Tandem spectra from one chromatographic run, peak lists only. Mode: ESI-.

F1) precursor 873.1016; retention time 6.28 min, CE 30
100.934 (100), 116.928 (8), 136.938 (7), 144.924 (21), 152.996 (8), 168.042 (7), 281.250 (15), 507.100 (13), 512.792 (6), 547.117 (7), 627.141 (28), 647.145 (9), 705.495 (13), 748.180 (7), 812.678 (18), 813.666 (14), 836.471 (32), 837.471 (15)

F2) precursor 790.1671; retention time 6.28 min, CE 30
116.929 (86), 206.102 (31), 255.234 (56), 258.050 (33), 281.249 (100), 282.252 (34), 283.268 (55), 431.197 (57), 472.919 (28), 476.724 (33), 624.498 (34)

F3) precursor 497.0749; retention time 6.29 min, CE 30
94.981 (3), 100.934 (5), 274.882 (8), 329.001 (3), 346.923 (3), 347.014 (5), 388.969 (3), 461.015 (4), 461.099 (100), 462.100 (15)

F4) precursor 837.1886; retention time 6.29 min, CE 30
241.013 (29), 283.264 (25), 384.347 (21), 451.073 (32), 471.081 (26), 491.089 (78), 511.093 (53), 531.098 (100), 571.120 (21), 591.104 (22), 611.130 (56), 631.133 (49), 741.686 (18), 785.661 (31), 786.661 (30)

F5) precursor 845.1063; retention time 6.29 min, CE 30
99.927 (4), 116.929 (100), 117.929 (4), 168.043 (9), 279.234 (5), 303.232 (2), 784.651 (2), 785.656 (36)

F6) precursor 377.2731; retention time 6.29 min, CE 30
75.939 (92), 130.920 (88), 155.015 (100), 168.879 (89)

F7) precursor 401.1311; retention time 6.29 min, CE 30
251.024 (6), 269.034 (100), 270.035 (7)

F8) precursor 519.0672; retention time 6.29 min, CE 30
116.929 (68), 155.153 (73), 259.677 (60), 341.075 (100)

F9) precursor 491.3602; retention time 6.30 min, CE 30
433.264 (100), 434.266 (14)

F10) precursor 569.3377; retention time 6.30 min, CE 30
391.235 (100), 392.238 (12), 505.322 (3), 523.335 (4)

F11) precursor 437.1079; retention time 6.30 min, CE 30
78.959 (3), 152.996 (25), 194.051 (2), 269.034 (100), 269.072 (3), 270.036 (7), 297.906 (2), 391.235 (3), 401.130 (5)

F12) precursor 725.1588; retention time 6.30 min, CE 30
103.040 (47), 122.972 (34), 148.932 (35), 333.038 (36), 348.293 (32), 355.035 (72), 395.051 (39), 479.093 (74), 503.054 (35), 519.103 (85), 539.113 (100), 599.047 (36)

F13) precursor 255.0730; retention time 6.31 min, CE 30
65.363 (100), 67.859 (91)

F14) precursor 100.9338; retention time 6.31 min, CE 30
73.030 (1), 100.934 (100)

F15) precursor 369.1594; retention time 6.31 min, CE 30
130.097 (13), 168.989 (27), 213.810 (16), 323.333 (100)

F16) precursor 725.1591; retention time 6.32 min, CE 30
88.070 (11), 103.041 (12), 141.148 (10), 279.235 (32), 281.248 (100), 333.039 (12), 355.036 (16), 376.054 (11), 460.086 (12), 477.811 (11), 479.091 (15), 519.103 (15), 520.111 (16), 539.109 (12), 540.112 (16), 680.624 (32)

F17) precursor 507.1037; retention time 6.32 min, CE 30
329.000 (6), 347.010 (4), 461.099 (100), 462.099 (15)

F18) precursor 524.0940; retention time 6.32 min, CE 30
61.989 (79), 67.885 (3), 149.995 (3), 390.968 (5), 391.170 (4), 391.186 (2), 391.235 (100), 391.295 (7), 392.237 (32), 467.350 (4), 469.216 (6)

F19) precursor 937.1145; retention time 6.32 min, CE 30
100.934 (100), 116.929 (4), 144.924 (23), 357.209 (3), 367.340 (3), 531.101 (5), 611.123 (3), 671.144 (10), 691.154 (4)

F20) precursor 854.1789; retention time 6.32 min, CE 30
134.895 (89), 135.895 (15), 281.249 (22), 283.264 (43), 303.234 (100), 350.258 (16), 497.498 (20)

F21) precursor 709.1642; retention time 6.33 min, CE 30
241.218 (23), 242.221 (19), 255.233 (8), 256.237 (13), 274.882 (12), 343.056 (13), 363.063 (25), 381.071 (7), 383.070 (37), 388.969 (21), 390.966 (10), 401.082 (9), 403.077 (49), 423.082 (65), 424.358 (12), 443.090 (79), 444.094 (11), 463.095 (91), 464.098 (9), 483.101 (44), 503.110 (31), 523.114 (100), 523.207 (7), 524.120 (7), 541.255 (11), 543.121 (34), 564.354 (6), 583.302 (14)

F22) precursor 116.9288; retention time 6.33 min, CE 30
99.926 (2), 116.929 (100)

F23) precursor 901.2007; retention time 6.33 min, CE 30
112.986 (32), 114.934 (23), 116.929 (38), 268.152 (20), 283.913 (21), 495.086 (24), 515.092 (61), 535.096 (69), 555.103 (100), 575.108 (72), 595.114 (61), 615.115 (31), 655.136 (39), 675.144 (55), 741.333 (22), 788.876 (24)

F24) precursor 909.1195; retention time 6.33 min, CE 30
99.926 (7), 100.934 (4), 116.929 (100), 117.929 (5), 519.991 (2)

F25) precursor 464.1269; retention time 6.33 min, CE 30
61.988 (100), 405.233 (11), 406.233 (5)

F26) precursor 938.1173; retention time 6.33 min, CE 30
100.934 (100), 101.934 (20), 116.929 (4), 144.923 (20), 211.857 (3), 275.792 (3), 379.022 (4), 439.726 (4), 516.550 (3), 558.373 (4), 565.120 (3), 671.141 (3), 692.172 (5)

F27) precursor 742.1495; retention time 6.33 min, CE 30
108.883 (7), 152.997 (14), 279.234 (100), 281.250 (25), 283.265 (22), 320.978 (6), 325.312 (26), 534.486 (11), 697.378 (10), 740.504 (8)

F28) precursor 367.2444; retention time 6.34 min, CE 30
96.961 (100), 98.138 (84), 234.809 (93)

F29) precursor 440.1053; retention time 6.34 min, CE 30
269.034 (100), 271.034 (60), 386.892 (38)

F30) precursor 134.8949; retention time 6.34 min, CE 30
134.048 (1), 134.868 (3), 134.895 (100), 134.916 (1), 134.922 (1), 134.940 (1)

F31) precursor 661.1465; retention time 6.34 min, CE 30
148.962 (19), 241.217 (30), 255.235 (33), 344.953 (23), 373.118 (24), 475.089 (21), 511.167 (100), 529.178 (38), 570.486 (24)

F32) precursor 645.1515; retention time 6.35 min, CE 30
109.030 (20), 116.929 (16), 159.082 (10), 175.077 (24), 203.072 (59), 221.082 (50), 227.073 (16), 241.052 (31), 255.234 (27), 256.241 (9), 299.048 (11), 319.056 (23), 339.064 (28), 359.074 (27), 379.078 (39), 399.082 (75), 400.086 (13), 419.091 (56), 439.096 (49), 459.101 (25), 479.107 (40), 489.813 (9), 511.169 (28), 512.172 (70), 513.170 (35), 585.613 (8), 627.216 (11), 627.520 (100)

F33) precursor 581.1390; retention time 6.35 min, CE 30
116.929 (100), 130.910 (43), 213.845 (48), 355.077 (53), 401.449 (43)

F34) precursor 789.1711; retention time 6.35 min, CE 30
103.040 (45), 116.929 (56), 152.997 (42), 255.233 (25), 266.773 (14), 279.235 (27), 281.249 (60), 283.265 (100), 379.038 (25), 399.046 (40), 419.053 (32), 419.259 (18), 431.193 (23), 437.269 (23), 439.056 (25), 440.657 (15), 463.079 (39), 483.086 (28), 503.090 (46), 523.093 (24), 543.108 (20), 563.109 (48), 583.112 (76), 603.120 (43), 654.524 (14)

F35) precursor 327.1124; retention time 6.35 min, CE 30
57.445 (91), 59.014 (100), 60.145 (95), 120.293 (85), 322.523 (91)

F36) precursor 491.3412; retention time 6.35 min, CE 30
433.264 (100), 434.265 (13)

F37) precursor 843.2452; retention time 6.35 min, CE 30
116.929 (18), 152.996 (27), 202.805 (10), 279.233 (32), 305.251 (25), 325.073 (100), 339.328 (47), 443.118 (29), 561.156 (57), 783.637 (32)

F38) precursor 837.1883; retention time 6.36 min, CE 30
116.929 (14), 149.104 (4), 241.012 (5), 259.023 (4), 281.248 (5), 283.263 (13), 312.254 (4), 320.359 (4), 379.056 (6), 391.055 (12), 411.061 (19), 431.070 (34), 451.076 (63), 452.079 (6), 471.083 (66), 472.084 (8), 491.088 (90), 492.095 (10), 511.095 (84), 512.101 (6), 531.102 (100), 531.200 (7), 532.105 (13), 551.108 (71), 552.110 (12), 571.114 (45), 572.119 (8), 591.121 (39), 611.128 (94), 612.129 (11), 631.135 (85), 632.135 (9), 651.145 (22), 785.653 (8), 786.654 (8), 787.659 (5)

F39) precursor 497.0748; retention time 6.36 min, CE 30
250.980 (14), 461.098 (100), 462.091 (17)

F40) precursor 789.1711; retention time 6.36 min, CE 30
91.032 (34), 103.041 (49), 116.929 (95), 255.234 (57), 281.248 (74), 283.266 (49), 284.268 (49), 419.047 (38), 431.191 (43), 464.074 (36), 483.085 (41), 523.096 (34), 563.117 (36), 583.118 (100), 584.118 (79), 683.728 (32)

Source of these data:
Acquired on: Thermo Orbitrap Exploris 120
Preparation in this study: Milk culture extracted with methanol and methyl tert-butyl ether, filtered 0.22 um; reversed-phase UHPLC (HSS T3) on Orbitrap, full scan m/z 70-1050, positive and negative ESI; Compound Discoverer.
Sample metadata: treatment: psychrophilic isolate inoculated, 6.5 C for 10 days; material: sterilized milk culture; strain: isolate D73; method: negative ion mode; group: psychrophile
Title: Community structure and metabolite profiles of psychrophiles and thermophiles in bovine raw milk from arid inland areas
